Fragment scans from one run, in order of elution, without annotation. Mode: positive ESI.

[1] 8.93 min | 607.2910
158.9637 (7), 200.1041 (3), 200.9526 (12), 226.9560 (5), 265.9693 (3), 304.9347 (3), 352.9160 (3), 362.9236 (3), 404.9130 (3), 477.2338 (3), 485.3154 (3), 487.2640 (3), 499.2111 (5), 505.2187 (3), 547.2665 (9), 548.2903 (3), 549.2847 (4), 590.4315 (3), 604.5193 (3), 605.2637 (3), 605.5158 (3), 607.2932 (100)

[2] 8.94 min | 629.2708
132.9911 (16), 190.9271 (15), 200.9543 (24), 200.9780 (13), 218.9205 (17), 226.9560 (14), 254.8960 (12), 290.9136 (12), 305.2062 (12), 306.2188 (14), 322.1306 (14), 349.2757 (24), 375.1619 (14), 420.9081 (13), 547.3449 (15), 548.3528 (12), 550.8440 (13), 567.2059 (12), 569.2222 (14), 598.3994 (18), 627.2234 (31), 629.2738 (100)

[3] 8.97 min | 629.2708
198.9963 (14), 200.9565 (18), 226.9568 (11), 227.9533 (15), 237.0722 (14), 245.1158 (14), 252.8756 (14), 288.9240 (14), 289.1575 (20), 324.0763 (12), 336.9308 (13), 357.1534 (13), 439.2149 (15), 466.1469 (14), 501.3565 (12), 544.3477 (13), 547.3431 (16), 554.1283 (13), 603.4040 (13), 626.3061 (12), 627.2342 (12), 629.2794 (100)

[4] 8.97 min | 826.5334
184.0733 (100), 200.9495 (14), 226.9515 (28), 330.2498 (14), 330.9229 (12), 352.9024 (16), 362.9311 (12), 413.2056 (15), 439.1607 (12), 465.2195 (12), 466.2157 (23), 489.8725 (14), 560.4615 (13), 623.2964 (13), 624.2458 (13), 672.3935 (26), 674.2578 (13), 676.8908 (13), 769.5097 (16), 823.5104 (22), 823.5706 (14), 826.5393 (37)

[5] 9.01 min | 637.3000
153.1238 (10), 158.9626 (19), 179.1142 (13), 200.9482 (11), 209.0558 (10), 226.9500 (100), 227.9570 (11), 228.9607 (11), 329.2430 (24), 330.2426 (10), 336.9340 (10), 383.3191 (10), 394.8999 (9), 404.9132 (10), 432.9471 (10), 504.2169 (11), 545.2467 (18), 546.2626 (11), 605.2689 (20), 634.1441 (10), 635.1593 (15), 637.2952 (54)

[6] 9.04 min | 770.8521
158.9643 (14), 161.1031 (13), 184.0780 (14), 226.9494 (100), 242.9200 (18), 294.9389 (30), 300.9638 (15), 311.9449 (14), 336.9241 (15), 352.9034 (15), 362.9250 (66), 363.9225 (18), 379.2766 (13), 415.2497 (14), 430.9160 (35), 431.9099 (22), 431.9901 (13), 502.8665 (14), 704.5354 (30), 705.5236 (18), 708.5188 (18), 768.4600 (15)

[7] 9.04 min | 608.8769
200.9518 (100), 201.9572 (12), 202.9540 (18), 226.9537 (11), 269.9623 (11), 280.9012 (13), 282.1333 (11), 336.9306 (27), 345.7467 (12), 429.2973 (12), 439.3427 (15), 476.8799 (12), 547.2646 (10), 548.2690 (11), 576.3736 (15), 577.3678 (14), 579.2919 (10), 590.3179 (10), 606.5030 (16), 606.6425 (12), 607.2981 (26), 607.3534 (11)

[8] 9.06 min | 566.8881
90.9799 (6), 106.0510 (7), 115.0515 (12), 125.0964 (10), 133.0821 (10), 158.9631 (34), 159.1160 (11), 161.0120 (8), 195.1176 (9), 209.1212 (9), 226.9501 (100), 227.9549 (8), 263.1710 (7), 273.1859 (8), 294.9379 (9), 337.1557 (9), 346.2609 (11), 356.8658 (6), 437.2879 (9), 474.4225 (10), 507.3297 (10), 565.3269 (8)

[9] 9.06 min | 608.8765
189.1316 (9), 200.9516 (39), 226.9463 (8), 265.9614 (8), 311.9269 (8), 313.1302 (9), 333.9694 (8), 336.9233 (68), 337.0059 (16), 337.9162 (9), 369.2236 (9), 404.9138 (34), 438.8792 (9), 438.9500 (8), 472.8891 (8), 473.9068 (8), 547.2584 (17), 548.2803 (9), 583.8746 (8), 588.4811 (8), 606.2937 (8), 607.2908 (100)

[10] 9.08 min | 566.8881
90.9803 (11), 156.0810 (10), 158.9638 (46), 159.1141 (9), 174.9490 (11), 196.1176 (8), 197.1362 (14), 200.9471 (17), 211.1475 (12), 214.0345 (9), 226.9518 (100), 227.9536 (11), 230.9345 (11), 231.9518 (9), 273.1573 (11), 294.9409 (18), 295.9276 (9), 362.9215 (8), 498.8279 (8), 507.2643 (9), 521.2368 (9), 565.2115 (11)

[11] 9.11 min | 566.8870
132.0585 (15), 139.1098 (12), 145.1000 (11), 158.1117 (10), 158.9639 (58), 159.9636 (10), 175.1460 (10), 187.1044 (10), 187.1398 (12), 195.1131 (11), 197.1365 (11), 210.1308 (10), 219.1694 (10), 226.9506 (100), 243.0916 (10), 282.2046 (10), 294.9372 (11), 362.9107 (13), 386.0834 (10), 386.9520 (11), 435.2823 (9), 564.2656 (10)

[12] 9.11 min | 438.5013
239.0898 (5), 242.2793 (4), 242.9365 (4), 270.3101 (8), 274.0630 (3), 280.9156 (9), 293.0966 (7), 301.2170 (4), 326.2547 (8), 359.0365 (9), 396.1592 (9), 436.3418 (5), 436.8450 (6), 438.5042 (100)

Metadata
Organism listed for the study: Scleractinia
Instrument: maXis
Preparation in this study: Scrapings from ARMS units extracted and analysed by LC-MS/MS on a Bruker maXis qTOF.
Method: maXis qTOF LC-MS
Setting: coral reef with pH gradient, Papua New Guinea
Material: ARMS unit scrapings
Data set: Papua New Guinea pH gradient ARMS
